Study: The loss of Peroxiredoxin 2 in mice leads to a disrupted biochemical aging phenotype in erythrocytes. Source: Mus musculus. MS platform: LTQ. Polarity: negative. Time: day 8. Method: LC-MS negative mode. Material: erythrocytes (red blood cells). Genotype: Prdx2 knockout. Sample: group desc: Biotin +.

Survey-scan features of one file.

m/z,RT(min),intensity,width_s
287.2,2.62,1.0e3,3
285.3,2.63,1.5e3,5
389.1,2.64,2.9e3,2
267.0,2.64,2.0e3,16
194.3,2.65,2.6e3,5
350.6,2.65,1.3e3,6
302.8,2.65,1.0e3,2
272.6,2.66,1.2e3,3
310.2,2.66,1.1e3,3
250.8,2.66,3.8e3,7
204.6,2.66,1.6e3,3
439.2,2.66,1.4e3,2
372.5,2.66,1.1e3,10
286.7,2.67,4.1e3,2
225.1,2.67,2.4e3,4
280.4,2.67,1.1e3,4
484.7,2.67,1.0e3,2
236.2,2.67,9.7e2,10
471.2,2.69,4.9e3,3
417.1,2.69,1.4e3,2
144.3,2.69,3.1e3,4
471.5,2.69,2.5e3,5
258.9,2.69,1.2e3,6
530.2,2.69,1.0e3,3
202.3,2.70,1.8e3,7
266.7,2.70,1.7e3,2
252.3,2.70,1.1e3,5
372.8,2.71,9.9e2,3
187.1,2.72,6.3e3,3
328.6,2.72,1.9e3,14
237.0,2.72,1.5e3,7
268.1,2.72,9.7e2,8
206.2,2.72,1.6e3,11
606.0,2.72,1.1e3,2
456.5,2.72,1.0e3,12
204.3,2.74,1.6e3,6
367.0,2.74,1.2e3,4
356.7,2.75,1.4e3,16
329.4,2.75,1.3e3,19
238.1,2.76,3.5e3,2
203.1,2.76,2.8e3,6
239.1,2.76,1.5e3,5
459.8,2.76,1.9e3,5
316.5,2.77,2.5e3,19
460.2,2.77,2.0e3,3
418.4,2.77,1.3e3,4
385.4,2.78,9.4e2,4
178.1,2.79,9.5e3,2
177.1,2.79,4.5e3,3
250.3,2.79,1.7e3,7
314.4,2.79,1.3e3,6
313.1,2.79,1.3e3,3
265.1,2.79,1.0e3,4
228.9,2.80,8.5e3,23
191.1,2.80,4.2e3,2
350.5,2.81,1.1e3,5
334.6,2.82,2.2e3,19
413.2,2.82,4.9e3,2
515.4,2.82,4.5e3,2
412.3,2.82,1.5e3,3
328.7,2.82,1.5e3,5
558.8,2.83,3.4e3,3
560.9,2.83,1.6e3,4
285.2,2.83,1.5e3,5
280.3,2.83,1.4e3,3
266.4,2.84,1.1e3,3
418.0,2.84,1.1e3,4
372.6,2.85,1.5e3,4
228.3,2.85,3.3e3,3
156.2,2.87,1.6e3,8
574.2,2.87,1.5e3,2
381.4,2.87,1.1e3,2
383.9,2.87,9.5e2,7
270.1,2.88,5.2e3,3
641.9,2.88,2.9e3,4
220.2,2.88,1.8e3,2
640.0,2.88,3.1e3,4
272.2,2.88,2.6e3,2
271.1,2.88,2.3e3,3
468.2,2.88,1.9e3,2
508.0,2.88,1.6e3,3
440.9,2.88,1.3e3,4
862.9,2.88,1.2e3,3
373.4,2.88,1.2e3,15
839.0,2.88,1.1e3,1
385.0,2.88,9.9e2,7
234.0,2.89,9.1e3,4
284.3,2.89,4.6e3,2
236.0,2.89,4.4e3,4
401.8,2.89,4.2e3,3
818.9,2.89,2.9e3,3
192.4,2.89,2.2e3,2
440.5,2.89,2.0e3,4
286.3,2.89,2.0e3,2
218.0,2.89,2.0e3,3
298.0,2.89,1.9e3,3
306.1,2.89,1.8e3,4
321.6,2.89,1.5e3,2
237.0,2.89,1.5e3,4
820.7,2.89,1.4e3,2
224.1,2.89,1.3e3,3
518.1,2.89,1.3e3,3
273.2,2.89,1.2e3,3
861.9,2.89,1.2e3,3
404.4,2.89,1.1e3,4
360.1,2.89,1.0e3,3
421.1,2.90,6.4e3,4
330.6,2.90,4.0e3,2
223.1,2.90,3.7e3,3
238.0,2.90,2.2e3,3
494.9,2.90,2.2e3,2
295.3,2.90,2.1e3,5
216.0,2.90,1.8e3,3
160.2,2.90,1.6e3,27
296.2,2.90,1.5e3,3
315.3,2.90,1.4e3,4
442.6,2.90,1.3e3,3
258.3,2.91,5.6e3,4
215.1,2.91,3.9e3,3
257.3,2.91,2.2e3,6
267.3,2.91,1.9e3,4
821.1,2.91,1.8e3,3
174.3,2.91,1.8e3,3
865.0,2.91,1.3e3,3
435.1,2.91,1.3e3,2
618.2,2.91,1.2e3,2
144.3,2.91,3.8e3,4
194.4,2.91,2.5e3,4
178.1,2.93,8.6e3,2
191.1,2.93,2.6e3,3
204.1,2.93,1.8e3,3
502.6,2.93,1.4e3,2
300.8,2.93,1.2e3,4
365.7,2.94,2.6e3,3
387.6,2.94,9.4e2,2
559.3,2.94,5.0e3,2
241.1,2.94,4.8e3,3
413.3,2.94,2.9e3,3
252.3,2.94,1.1e3,3
297.2,2.96,5.3e3,2
309.1,2.96,1.0e3,7
120.4,2.97,3.7e3,10
333.6,2.97,1.8e3,13
365.4,2.97,1.2e3,1
418.3,2.97,1.0e3,2
356.2,2.98,9.9e2,5
189.2,2.99,3.8e3,3
370.4,2.99,1.0e3,4
312.3,3.00,2.1e3,2
326.4,3.00,1.2e3,3
286.6,3.00,1.4e3,7
326.8,3.00,1.0e3,3
669.1,3.00,9.9e2,2
247.0,3.01,1.5e3,5
328.4,3.01,1.2e3,7
487.5,3.01,9.8e2,4
250.2,3.02,1.4e3,4
258.3,3.02,9.7e2,5
250.6,3.03,3.9e3,3
268.2,3.04,2.3e3,4
329.6,3.04,9.6e2,10
228.9,3.04,8.8e3,11
372.9,3.04,1.2e3,6
603.4,3.05,3.3e3,2
446.6,3.05,1.0e3,4
334.6,3.06,2.5e3,8
312.4,3.06,1.7e3,4
432.7,3.07,9.5e2,5
418.1,3.07,1.7e3,3
350.5,3.07,1.4e3,9
204.4,3.07,1.3e3,4
264.2,3.07,1.2e3,9
430.5,3.07,9.7e2,5
202.3,3.08,2.5e3,3
373.4,3.08,1.3e3,1
160.1,3.08,1.3e3,5
246.9,3.08,1.2e3,3
516.6,3.08,1.0e3,2
250.8,3.09,4.8e3,6
218.2,3.09,1.3e3,5
440.4,3.09,1.1e3,6
345.0,3.09,9.3e2,8
228.1,3.10,6.8e3,2
462.2,3.10,6.1e3,2
356.7,3.10,1.8e3,7
309.9,3.10,1.4e3,2
392.8,3.10,1.0e3,3
385.1,3.10,1.7e3,3
312.1,3.10,1.5e3,2
295.4,3.10,1.2e3,7
409.6,3.11,2.1e3,2
222.2,3.11,1.1e3,16
361.9,3.11,1.1e3,5
311.2,3.12,2.8e3,4
775.6,3.12,1.4e3,3
301.9,3.12,1.4e3,3
329.7,3.12,1.3e3,4
363.9,3.12,1.2e3,2
274.3,3.12,1.2e3,4
298.4,3.12,1.0e3,14
272.1,3.12,9.5e2,5
304.9,3.13,7.2e3,3
325.8,3.13,7.0e3,4
507.0,3.13,4.2e3,2
301.1,3.13,2.0e3,4
194.3,3.13,2.0e3,4
278.1,3.13,2.0e3,3
280.2,3.13,1.8e3,4
343.9,3.13,1.4e3,2
773.8,3.13,1.3e3,3
287.2,3.13,1.3e3,3
509.0,3.13,8.4e3,2
287.7,3.13,7.4e3,4
487.7,3.13,7.1e3,4
289.8,3.13,5.3e3,2
510.9,3.13,5.1e3,2
289.2,3.13,2.2e3,4
233.2,3.13,1.9e3,3
776.0,3.13,1.7e3,3
280.1,3.13,1.1e3,4
327.8,3.14,6.3e3,4
328.9,3.14,2.8e3,4
144.4,3.15,3.9e3,4
594.4,3.15,1.2e3,5
252.5,3.15,9.5e2,3
647.4,3.16,3.3e3,2
411.5,3.16,1.3e3,7
409.7,3.16,1.7e3,3
342.1,3.16,1.2e3,3
385.1,3.17,2.6e3,3
338.5,3.17,9.5e2,4
286.3,3.18,1.5e3,8
433.4,3.18,1.0e3,7
272.5,3.19,2.0e3,3
333.7,3.19,1.8e3,2
264.6,3.19,1.3e3,3
315.4,3.19,1.1e3,9
372.4,3.19,9.5e2,2
235.1,3.19,1.2e3,3
542.7,3.20,1.0e3,1
462.2,3.22,1.0e4,2
237.1,3.22,1.5e3,4
417.1,3.22,9.4e2,5
211.1,3.22,2.6e3,6
267.2,3.23,1.4e3,15
691.4,3.24,1.6e3,2
328.3,3.24,1.4e3,6
266.4,3.24,1.3e3,8
302.5,3.24,1.0e3,4
274.2,3.24,9.6e2,2
344.8,3.25,1.0e3,3
489.5,3.25,9.3e2,2
272.5,3.26,1.7e3,2
534.9,3.26,9.9e2,4
228.2,3.26,3.0e3,9
259.0,3.26,1.5e3,7
197.0,3.27,5.2e3,3
286.7,3.27,1.5e3,11
363.2,3.27,1.3e3,4
371.6,3.27,1.3e3,2
300.4,3.27,1.1e3,5
291.1,3.27,1.1e3,8
495.0,3.27,1.0e3,4
120.4,3.28,4.2e3,8
202.2,3.28,2.7e3,2
518.4,3.28,1.3e3,4
325.3,3.28,9.7e2,3
329.3,3.29,2.2e3,3
539.8,3.29,9.7e2,4
216.2,3.29,9.7e2,10
456.5,3.29,1.3e3,7
331.6,3.29,1.1e3,5
240.0,3.30,3.4e3,2
492.3,3.30,1.1e3,4
373.1,3.32,2.7e3,1
511.1,3.32,1.2e3,3
735.5,3.32,1.8e3,1
245.0,3.33,4.7e3,3
226.5,3.33,2.0e3,5
239.1,3.33,1.6e3,26
360.9,3.33,1.2e3,3
246.2,3.34,2.2e3,11
526.1,3.34,1.2e3,4
265.0,3.34,1.2e3,5
300.7,3.35,9.5e2,8
270.2,3.35,2.1e3,9
303.7,3.35,1.0e3,6
264.2,3.35,9.9e2,7
457.4,3.35,9.6e2,2
274.1,3.35,9.6e2,4
208.1,3.36,4.5e3,2
330.6,3.36,2.7e3,11
217.1,3.36,1.9e3,21
490.6,3.36,9.7e2,6
228.3,3.37,3.4e3,6
416.8,3.37,1.3e3,5
357.6,3.37,1.2e3,2
574.0,3.37,9.6e2,3
252.0,3.38,1.2e4,3
350.2,3.38,1.5e3,3
342.8,3.38,1.4e3,5
140.2,3.38,1.4e3,10
555.7,3.38,1.2e3,3
668.9,3.38,9.4e2,2
418.7,3.39,1.3e3,4
314.6,3.39,1.2e3,8
410.8,3.39,9.9e2,3
142.2,3.39,3.5e3,2
474.1,3.39,1.0e3,5
439.2,3.39,9.5e2,2
328.8,3.40,2.0e3,4
430.2,3.40,1.1e3,3
779.5,3.40,1.1e3,2
540.3,3.40,1.1e3,6
391.1,3.40,9.9e2,6
311.6,3.41,1.3e3,6
417.9,3.41,1.2e3,8
518.0,3.41,1.1e3,4
208.1,3.42,4.6e3,2
313.1,3.42,4.0e3,2
418.4,3.42,2.0e3,17
314.2,3.42,1.7e3,3
406.7,3.42,1.2e3,2
267.2,3.42,1.2e3,7
417.2,3.42,1.1e3,3
396.3,3.42,9.7e2,3
460.1,3.42,1.9e3,5
156.4,3.42,1.7e3,3
315.3,3.42,1.4e3,7
268.1,3.42,1.2e3,4
524.4,3.42,1.1e3,3
416.6,3.43,1.3e3,5
478.5,3.43,9.6e2,7
332.7,3.44,1.1e3,5
496.2,3.44,1.0e3,5
506.2,3.44,1.0e3,4
259.0,3.44,9.5e2,7
432.2,3.45,5.6e3,2
224.1,3.45,1.6e3,3
623.9,3.45,1.1e3,2
392.5,3.45,1.0e3,11
250.3,3.45,3.0e3,6
454.2,3.45,1.7e3,3
396.5,3.45,1.3e3,2
357.9,3.46,9.6e2,4
598.4,3.46,9.5e2,2
524.0,3.47,1.4e3,3
436.6,3.47,1.1e3,6
542.7,3.47,9.9e2,3
154.2,3.48,1.7e3,8
246.2,3.48,1.5e3,3
235.1,3.48,1.4e3,8
456.4,3.48,2.1e3,4
400.3,3.48,1.0e3,4
164.1,3.49,9.9e3,3
326.5,3.49,1.1e3,5
149.1,3.50,1.0e4,3
527.2,3.50,1.1e3,1
274.3,3.50,1.1e3,4
439.8,3.50,9.6e2,6
413.7,3.50,9.4e2,2
206.4,3.51,1.3e3,4
622.6,3.51,1.1e3,3
404.0,3.51,9.9e2,3
356.2,3.52,9.4e2,1
246.7,3.52,1.9e3,6
309.0,3.52,1.2e3,12
144.3,3.53,7.6e3,5
591.1,3.53,9.7e2,2
314.4,3.54,2.1e3,4
418.7,3.54,1.7e3,4
365.1,3.54,1.2e3,5
416.7,3.54,1.1e3,7
245.9,3.54,1.1e3,11
216.3,3.54,1.1e3,4
400.4,3.54,9.4e2,2
313.1,3.55,3.2e3,2
170.2,3.55,2.2e3,5
375.5,3.55,1.3e3,3
339.1,3.55,1.0e3,6
335.4,3.55,9.9e2,4
228.2,3.55,4.0e3,5
441.5,3.55,9.5e2,5
370.6,3.56,1.4e3,14
226.1,3.56,1.1e3,19
345.6,3.56,9.9e2,5
202.3,3.57,2.4e3,2
350.2,3.57,2.1e3,6
434.5,3.57,1.3e3,14
518.5,3.57,1.1e3,7
452.5,3.57,9.7e2,2
437.0,3.58,9.7e2,8
331.6,3.58,9.6e2,4
374.9,3.58,1.3e3,5
221.1,3.59,3.9e3,3
517.8,3.59,1.2e3,6
301.2,3.59,1.2e3,7
387.2,3.59,1.1e3,4
384.8,3.59,9.9e2,3
160.3,3.60,1.9e3,4
